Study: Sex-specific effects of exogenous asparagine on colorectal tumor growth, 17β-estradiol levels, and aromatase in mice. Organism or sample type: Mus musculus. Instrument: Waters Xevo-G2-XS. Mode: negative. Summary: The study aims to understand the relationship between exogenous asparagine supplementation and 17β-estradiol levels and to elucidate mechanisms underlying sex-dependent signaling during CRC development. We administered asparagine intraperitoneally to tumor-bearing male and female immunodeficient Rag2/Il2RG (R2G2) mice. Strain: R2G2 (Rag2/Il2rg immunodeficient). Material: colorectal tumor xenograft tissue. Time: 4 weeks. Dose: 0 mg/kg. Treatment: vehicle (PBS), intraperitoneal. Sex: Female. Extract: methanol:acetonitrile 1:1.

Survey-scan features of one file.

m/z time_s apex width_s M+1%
447.132 97 4.6e3 16 -
181.049 97 4.5e3 10 -
861.578 97 2.4e3 12 -
784.675 97 2.1e3 10 -
169.085 97 2.1e3 11 -
714.496 97 2.0e3 19 -
201.147 97 2.0e3 9 -
433.134 97 1.6e3 11 -
988.768 97 1.6e3 19 -
397.222 97 1.5e3 16 -
905.607 97 1.3e3 5 -
952.730 97 1.2e3 13 70
786.689 97 1.2e3 10 -
781.584 97 1.1e3 6 -
729.554 97 1.0e3 7 -
356.101 97 4.6e3 18 -
989.606 97 3.6e3 13 -
798.537 97 3.1e3 43 -
538.516 97 2.6e3 19 -
708.647 97 2.1e3 39 -
542.191 97 2.1e3 8 -
497.321 97 2.1e3 8 -
782.666 97 2.1e3 2 -
197.079 97 1.7e3 14 -
764.537 97 1.5e3 4 -
193.049 97 1.5e3 19 -
889.618 97 1.5e3 6 -
791.523 97 1.4e3 2 -
467.312 97 1.3e3 15 -
1012.765 97 1.3e3 20 -
781.594 97 1.1e3 3 -
259.117 97 1.1e3 25 -
918.609 97 1.1e3 5 -
488.193 97 1.1e3 6 -
737.486 97 1.0e3 5 -
940.769 97 1.0e3 4 -
682.588 97 1.0e3 16 -
323.219 97 9.8e2 5 -
950.614 97 9.6e2 4 -
984.738 97 9.6e2 8 -
